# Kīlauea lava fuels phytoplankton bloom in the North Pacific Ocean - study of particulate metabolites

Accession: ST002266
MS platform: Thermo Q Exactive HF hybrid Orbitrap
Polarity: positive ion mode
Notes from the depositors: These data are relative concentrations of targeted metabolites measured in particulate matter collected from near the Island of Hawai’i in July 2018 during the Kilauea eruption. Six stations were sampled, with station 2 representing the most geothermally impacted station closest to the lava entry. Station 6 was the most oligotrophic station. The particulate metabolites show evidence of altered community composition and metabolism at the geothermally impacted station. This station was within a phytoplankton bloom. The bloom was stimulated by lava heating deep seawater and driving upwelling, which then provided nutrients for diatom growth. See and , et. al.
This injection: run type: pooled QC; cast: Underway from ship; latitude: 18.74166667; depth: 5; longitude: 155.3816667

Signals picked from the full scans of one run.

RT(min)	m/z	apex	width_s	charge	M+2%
1.21	180.1594	1.1e5	3	-	-
1.21	99.0141	9.0e4	8	-	-
1.21	294.1448	6.4e4	3	-	-
1.21	200.9909	4.2e4	1	-	-
1.21	184.9610	3.8e4	8	-	-
1.21	152.1281	3.7e4	2	-	-
1.22	159.9692	5.2e5	149	-	-
1.22	322.1874	1.4e5	3	-	-
1.22	117.0913	7.9e4	3	-	-
1.22	138.5946	4.9e4	1	-	-
1.22	148.5225	5.4e4	22	-	-
1.23	216.0941	1.1e5	27	-	-
1.23	297.1922	7.3e4	4	-	-
1.23	275.0750	7.1e4	2	-	-
1.23	214.1151	5.9e4	43	-	-
1.23	213.2833	4.6e4	16	-	-
1.23	97.0401	3.5e4	5	-	-
1.23	219.0474	4.6e5	174	-	-
1.23	269.1132	1.5e5	3	-	-
1.23	235.0998	5.8e4	2	-	-
1.23	253.0932	4.9e4	2	-	-
1.23	347.1927	4.3e4	4	-	-
1.23	173.9583	3.8e4	12	-	-
1.23	238.0673	3.7e4	11	-	-
1.24	180.5743	4.9e4	5	-	-
1.24	200.9910	4.5e4	2	-	-
1.24	238.1437	4.1e4	1	-	-
1.24	350.1810	4.1e4	2	-	-
1.25	160.0228	7.4e4	15	-	-
1.25	167.0699	4.0e4	5	-	-
1.25	248.0507	7.9e4	168	-	-
1.25	99.0139	7.4e4	2	-	-
1.26	239.1027	1.3e5	3	-	-
1.26	290.1710	6.0e4	4	-	-
1.26	97.0081	5.7e4	22	-	-
1.26	149.0449	4.0e4	2	-	-
1.26	118.9676	3.7e4	46	-	-
1.26	251.9499	3.5e4	8	-	-
1.26	400.7225	1.9e5	3	2	-
1.26	111.9687	1.7e5	173	-	-
1.26	216.0961	1.6e5	32	-	-
1.26	146.9614	1.4e5	164	-	-
1.26	313.2235	8.4e4	2	-	-
1.26	166.9432	6.6e4	74	-	-
1.26	239.0335	5.5e4	14	-	-
1.26	359.2290	5.3e4	6	-	-
1.26	135.9454	4.2e4	12	-	-
1.26	301.1150	4.2e4	4	-	-
1.26	217.9891	3.4e4	4	-	-
1.27	296.6057	3.2e5	3	-	-
1.27	243.1340	6.7e4	3	-	-
1.27	265.1218	5.2e4	3	-	-
1.27	261.1446	7.1e5	4	1	-
1.27	213.9694	7.2e4	36	-	-
1.27	296.1241	6.2e4	3	-	-
1.27	155.0703	5.9e4	91	-	-
1.27	201.1471	5.8e4	3	-	-
1.28	174.9567	1.0e5	100	-	-
1.28	214.0639	5.3e4	61	-	-
1.28	306.0907	4.6e4	2	-	-
1.28	174.9766	4.6e4	141	-	-
1.28	154.0362	3.8e4	15	-	-
1.28	297.1078	7.5e4	4	-	-
1.28	139.0390	3.5e4	3	-	-
1.28	331.9161	3.5e4	9	-	-
1.29	173.9594	3.8e4	10	-	-
1.29	388.2193	6.4e4	5	-	-
1.29	171.1015	6.1e4	12	-	-
1.29	200.9910	5.0e4	2	-	-
1.30	143.1067	2.4e5	4	-	-
1.30	226.0532	1.7e5	240	-	-
1.31	284.2069	3.5e5	3	1	-
1.31	110.5220	1.4e5	2	-	-
1.31	176.9275	3.5e4	22	-	-
1.31	261.1310	8.7e5	3	1	-
1.31	256.1755	4.1e5	3	1	-
1.31	253.1184	2.2e5	3	-	-
1.31	141.9836	9.3e4	19	-	-
1.31	211.0617	5.4e4	142	-	-
1.31	222.5964	5.3e4	20	-	-
1.31	161.0961	3.9e4	131	-	-
1.31	114.0553	3.3e4	3	-	-
1.32	172.9963	3.5e4	5	-	-
1.32	201.1099	9.5e4	5	-	-
1.32	167.0701	4.2e4	2	-	-
1.32	158.0813	3.5e4	3	-	-
1.32	157.9739	3.4e4	18	-	-
1.33	232.1545	1.2e5	5	-	-
1.33	223.1078	6.9e4	2	-	-
1.33	331.1977	6.3e4	3	-	-
1.33	200.9897	4.6e4	6	-	-
1.33	268.1042	3.0e5	3	-	-
1.33	194.1289	1.9e5	3	-	-
1.33	275.1103	1.2e5	3	-	-
1.33	290.0861	5.0e4	1	-	-
1.34	210.0584	4.4e5	245	-	-
1.34	310.1399	1.4e5	3	-	-
1.34	270.1551	6.4e4	2	-	-
1.34	274.1762	6.0e4	4	-	-
1.34	171.1012	5.5e4	3	-	-
1.34	253.1283	4.8e4	3	-	-
1.34	201.1471	4.3e4	1	-	-
1.34	306.8519	3.5e4	3	-	-
1.34	195.1380	3.4e4	10	-	-
1.34	283.1291	1.5e5	3	-	-
1.34	99.0142	9.7e4	7	-	-
1.35	316.1969	4.6e4	4	-	-
1.35	140.5337	4.1e4	4	-	-
1.35	101.0036	3.7e4	1	-	-
1.36	172.9960	4.3e4	3	-	-
1.36	160.0969	3.5e4	6	-	-
1.36	186.9563	5.2e5	182	-	-
1.36	150.0852	8.4e4	3	-	-
1.36	292.1524	7.3e4	3	-	-
1.37	184.9856	1.8e5	119	-	-
1.37	178.0863	7.4e4	2	-	-
1.37	185.1172	4.7e4	54	-	-
1.37	361.2083	4.3e4	5	-	-
1.37	183.0339	4.0e4	24	-	-
1.37	127.0504	2.7e5	2	-	-
1.37	265.0797	7.7e4	2	-	-
1.37	125.0712	4.8e4	27	-	-
1.37	103.0323	3.8e4	26	-	-
1.38	229.1549	8.6e4	5	-	-
1.38	208.1333	7.4e4	4	-	-
1.39	141.9836	9.1e4	3	-	-
1.39	105.0703	1.1e5	3	-	-
1.39	237.1235	9.9e4	3	-	-
1.39	99.0141	8.8e4	6	-	-
1.39	304.1869	5.2e4	4	-	-
1.39	293.1053	3.8e4	2	-	-
1.40	171.1015	5.0e4	4	-	-
1.40	180.5744	3.7e4	8	-	-
1.41	111.5222	5.5e4	21	-	-
1.41	105.0339	3.6e4	17	-	-
1.42	141.9834	7.9e4	1	-	-
1.42	108.5179	4.4e4	74	-	-
1.42	165.0703	3.7e4	20	-	-
1.42	516.2782	3.7e4	3	-	-
1.42	226.0386	3.7e4	4	-	-
1.42	139.9633	3.3e4	14	-	-
1.42	239.1755	3.1e5	2	1	-
1.42	223.0966	8.9e4	2	-	-
1.42	200.9912	5.2e4	7	-	-
1.42	117.1026	4.8e4	3	-	-
1.42	101.0965	4.1e4	62	-	-
1.42	375.2240	4.0e4	3	-	-
1.43	178.0724	6.2e4	5	-	-
1.43	166.1227	3.6e4	1	-	-
1.43	311.1239	1.6e5	4	-	-
1.43	359.1815	9.9e4	4	-	-
1.43	345.2022	7.0e4	5	-	-
1.43	311.2079	5.4e4	3	-	-
1.43	172.9960	4.2e4	1	-	-
1.43	332.1818	4.1e4	6	-	-
1.43	130.0653	3.6e4	6	-	-
1.44	310.1400	3.5e4	2	-	-
1.44	332.2181	3.8e4	3	-	-
1.45	124.0871	9.5e4	14	-	-
1.45	183.9886	7.7e4	332	-	-
1.45	173.9583	3.9e4	20	-	-
1.45	362.1811	3.6e4	2	-	-
1.45	172.9961	3.4e4	2	-	-
1.45	425.7123	6.7e4	2	-	-
1.45	200.9913	5.1e4	4	-	-
1.45	111.5218	4.8e4	2	-	-
1.46	246.0367	2.3e5	2	-	-
1.46	214.1099	7.5e4	3	-	-
1.46	226.1439	3.6e4	4	-	-
1.47	247.1667	3.6e5	10	1	-
1.47	126.9556	4.2e4	110	-	-
1.47	217.9538	4.2e4	69	-	-
1.47	141.9836	8.7e4	6	-	-
1.48	230.0594	1.3e5	2	-	-
1.48	94.5472	1.1e5	18	-	-
1.48	142.0864	4.2e4	3	-	-
1.48	172.9955	4.0e4	5	-	-
1.48	223.0966	1.1e5	3	-	-
1.48	160.0969	3.5e4	13	-	-
1.49	241.1183	1.2e5	3	-	-
1.49	345.2133	3.5e4	3	-	-
1.49	403.1212	7.6e4	3	-	-
1.50	137.0268	6.1e4	4	-	-
1.50	167.0702	3.9e4	5	-	-
1.51	170.0812	6.6e4	4	-	-
1.52	99.0140	8.5e4	2	-	-
1.52	180.5746	4.1e4	8	-	-
1.52	253.1184	2.4e5	3	1	-
1.52	181.1274	2.1e5	2	-	-
1.52	164.1009	3.9e4	2	-	-
1.53	127.0391	4.8e4	11	-	-
1.53	115.0950	3.4e4	6	-	-
1.53	253.6398	5.2e4	2	-	-
1.53	111.5218	4.8e4	6	-	-
1.53	180.1363	3.8e4	4	-	-
1.54	248.1316	6.9e4	4	-	-
1.54	279.1341	4.2e4	3	-	-
1.54	286.1280	9.6e4	8	-	-
1.55	172.9960	4.2e4	4	-	-
1.55	151.0615	7.3e4	2	-	-
1.55	111.5221	5.0e4	5	-	-
1.55	167.0703	3.8e4	16	-	-
1.56	223.1078	1.9e5	3	-	-
1.56	157.9739	3.5e4	49	-	-
1.56	181.0594	3.4e4	1	-	-
1.57	171.0992	1.4e5	4	-	-
1.57	194.0674	1.1e5	3	-	-
1.57	212.0778	5.7e4	4	-	-
1.57	141.9835	9.2e4	4	-	-
1.58	294.1793	1.9e5	3	2	-
1.58	280.1292	1.0e5	3	-	-
1.59	115.9644	2.4e5	125	-	-
1.59	295.0781	4.1e4	2	-	-
1.59	149.9561	3.8e4	7	-	-
1.59	252.0456	3.5e4	48	-	-
1.59	403.7116	8.3e4	3	2	-
1.59	249.1849	3.4e4	48	-	-
1.60	417.2345	5.6e4	4	-	-
1.60	200.9911	6.4e4	6	-	-
1.61	223.0965	1.2e5	149	-	-
1.61	189.0596	3.5e4	27	-	-
1.62	111.0206	6.0e5	85	-	-
1.62	163.0423	1.4e5	3	-	-
1.62	171.1015	5.4e4	13	-	-
1.62	114.0916	8.3e5	13	1	-
1.62	111.5411	1.1e5	51	-	-
1.62	108.0578	8.9e4	280	-	-
1.63	283.1752	6.0e5	3	1	-
1.63	231.1704	3.9e5	3	1	-
1.63	305.1571	3.1e5	3	1	-
1.63	328.2330	2.0e5	3	-	-
1.63	114.9644	6.3e4	158	-	-
1.63	135.9454	3.3e4	42	-	-
1.63	194.0674	1.2e5	3	-	-
1.63	298.1109	9.5e4	3	-	-
1.63	208.0638	4.5e4	2	-	-
1.63	152.0706	3.6e4	3	-	-
1.64	111.5220	4.5e4	5	-	-
1.64	156.9907	2.4e5	161	-	-
1.64	99.0141	8.6e4	6	-	-
1.65	112.0183	2.5e5	120	-	-
1.65	275.8889	1.0e5	137	-	-
1.65	155.9747	5.1e4	79	-	-
1.65	148.1121	4.9e4	43	-	-
1.65	172.9961	4.1e4	5	-	-
1.65	180.5746	4.1e4	13	-	-
1.65	208.5750	4.0e4	26	-	-
1.65	103.0506	3.6e4	18	-	-
1.65	176.9719	5.7e5	173	-	-
1.65	216.0959	1.3e5	75	-	-
1.65	346.1862	4.2e4	3	-	-
1.65	281.1133	4.2e4	3	-	-
1.65	173.9590	4.1e4	21	-	-
1.66	237.1234	2.7e5	4	1	-
1.66	141.9835	8.6e4	3	-	-
1.66	360.2227	4.4e4	4	-	-
1.67	294.1448	2.3e5	3	1	-
1.67	344.2056	8.3e4	3	2	-
1.67	124.0414	3.1e5	5	-	-
1.67	166.0863	4.2e4	5	-	-
1.67	110.0548	3.3e4	4	-	-
1.68	314.1810	8.9e4	3	-	-
1.68	267.1339	1.0e5	4	-	-
1.68	281.1496	3.3e4	2	-	-
1.69	302.1962	1.1e5	3	-	-
1.70	112.9671	8.1e4	166	-	-
1.70	90.5074	3.6e4	11	-	-
1.70	128.9509	6.1e5	225	-	-
1.70	169.9976	6.2e4	243	-	-
1.70	397.1792	5.9e4	3	-	-
1.70	222.5963	5.0e4	29	-	-
1.71	141.9834	8.8e4	3	-	-
1.71	181.9882	5.0e4	128	-	-
1.71	111.5219	4.9e4	2	-	-
1.71	197.1222	4.7e4	3	-	-
1.71	195.1097	4.1e4	3	-	-
1.72	128.0708	6.1e4	5	-	-
1.72	196.1159	5.9e4	3	-	-
1.72	171.1015	5.1e4	4	-	-
1.73	172.9954	4.2e4	12	-	-
1.73	124.0413	2.9e5	4	-	-
1.73	111.5217	4.9e4	2	-	-
1.73	279.1374	4.4e4	3	-	-
1.74	214.9003	4.4e4	14	-	-
1.74	208.1332	3.4e4	14	-	-
1.74	114.9673	6.0e4	137	-	-
1.74	213.2833	4.7e4	14	-	-
1.74	222.5979	4.3e4	8	-	-
1.75	281.1496	1.2e5	4	-	-
1.75	94.5463	1.0e5	27	-	-
1.75	111.5210	4.8e4	6	-	-
1.75	204.1363	4.8e4	3	-	-
1.75	429.2710	3.8e4	3	-	-
1.76	303.8838	1.8e5	141	-	-
1.76	134.0635	8.2e4	5	-	-
1.76	116.0529	3.5e4	4	-	-
1.76	135.9702	3.4e4	57	-	-
1.77	215.1253	1.7e5	6	-	-
1.77	193.1435	4.5e4	5	-	-
1.78	118.0352	9.4e4	31	-	-
1.79	270.1335	4.9e4	4	-	-
1.79	417.7146	9.9e4	3	2	-
1.80	295.1289	3.2e5	4	1	-
1.80	171.1015	5.1e4	3	-	-
1.80	280.1762	3.5e4	4	-	-
1.80	167.0702	3.4e4	9	-	-
1.81	130.1592	6.6e5	3	1	-
1.82	228.1231	1.2e5	3	-	-
1.82	455.2391	6.4e4	2	-	-
1.82	208.5750	3.7e4	4	-	-
1.83	292.9420	4.0e4	66	-	-
1.83	99.0141	9.3e4	8	-	-
1.84	141.9834	8.1e4	4	-	-
1.84	124.0413	2.8e5	14	-	-
1.85	279.1374	6.5e4	3	-	-
1.85	111.5222	6.2e4	7	-	-
1.86	140.9959	4.0e4	73	-	-
1.87	171.1015	5.7e4	4	-	-
1.87	294.1447	4.1e4	3	-	-
1.88	385.1104	1.8e5	3	1	-
1.88	214.1151	4.5e4	6	-	-
1.88	172.9962	4.7e4	8	-	-
1.88	407.0925	3.7e4	2	-	-
1.89	259.0999	1.7e5	3	-	-
1.89	180.9898	9.2e4	255	-	-
1.89	197.0808	5.3e4	3	-	-
1.90	141.9834	1.0e5	3	-	-
1.90	99.0140	8.3e4	3	-	-
1.91	230.6601	8.7e4	4	-	-
1.91	171.1013	4.8e4	1	-	-
1.91	422.2034	3.5e4	3	-	-
1.93	111.5220	4.7e4	5	-	-
1.93	173.9585	3.5e4	24	-	-
1.93	192.0927	1.3e5	3	-	-
1.93	141.9835	8.6e4	2	-	-
1.93	119.0716	4.1e4	2	-	-
1.94	110.5220	2.0e5	64	-	-
1.94	209.1193	1.2e5	3	-	-
1.94	147.0663	4.9e4	3	-	-
1.94	230.0980	4.4e4	2	-	-
1.94	207.1097	3.8e4	2	-	-
1.94	190.0832	3.3e4	1	-	-
1.94	144.0808	8.3e4	4	-	-
1.94	130.0652	6.9e4	4	-	-
1.95	146.0600	1.4e5	3	-	-
1.95	227.0790	9.1e4	3	-	-
1.95	159.0916	8.6e4	3	-	-
1.95	171.1014	5.8e4	2	-	-
1.95	132.0809	5.4e4	3	-	-
1.95	170.0600	3.9e4	2	-	-
1.95	186.1853	3.7e4	57	-	-
1.95	97.0401	3.5e4	168	-	-
1.96	141.9835	8.7e4	4	-	-
1.96	115.0757	6.7e4	71	-	-
1.96	289.0496	4.2e4	4	-	-
1.96	189.9798	8.0e4	240	-	-
1.96	214.0695	7.5e4	2	-	-
1.97	99.0141	8.0e4	4	-	-
1.99	173.9588	3.5e4	27	-	-
1.99	197.1536	3.4e4	41	-	-
2.00	186.9810	7.4e4	104	-	-
2.00	246.1701	4.0e4	4	-	-
2.01	166.9908	5.1e4	15	-	-
2.01	103.0323	4.5e4	15	-	-
2.01	111.5221	5.0e4	3	-	-
2.01	171.1015	4.9e4	4	-	-
2.02	141.9835	7.8e4	1	-	-
2.02	172.9963	4.2e4	11	-	-
2.04	99.0141	8.6e4	6	-	-
2.04	204.9669	7.5e4	153	-	-
2.04	214.1151	4.8e4	4	-	-
2.04	178.9907	1.0e5	109	-	-
2.04	172.9774	7.8e4	122	-	-
2.04	125.9644	6.8e4	69	-	-
2.04	111.5221	5.6e4	2	-	-
2.05	141.9835	9.4e4	2	-	-
2.05	167.0339	5.1e4	4	-	-
2.06	150.0852	1.9e5	3	1	-
2.06	168.0958	1.8e5	3	-	-
2.06	117.9598	1.0e5	112	-	-
2.06	200.9913	6.5e4	38	-	-
2.06	190.0777	3.9e4	2	-	-
2.06	126.9722	1.5e5	110	-	-
2.07	200.9724	1.9e5	149	-	-
2.07	195.9935	1.5e5	128	-	-
2.08	141.9835	9.2e4	2	-	-
2.08	209.9873	3.6e4	35	-	-
2.09	172.9957	3.9e4	4	-	-
2.10	327.2014	2.3e5	3	1	-
2.10	349.1833	1.2e5	4	-	-
2.10	372.2593	1.1e5	3	-	-
2.10	94.5472	5.6e4	38	-	-
2.10	111.5219	4.4e4	4	-	-
2.10	302.2073	4.4e4	4	-	-
2.10	167.0703	3.4e4	103	-	-
2.10	139.9879	3.1e5	184	-	-
2.11	90.5074	3.8e4	14	-	-
2.12	298.0969	2.8e5	3	1	-
2.12	314.0917	1.7e5	3	1	-
2.12	111.5220	4.7e4	5	-	-
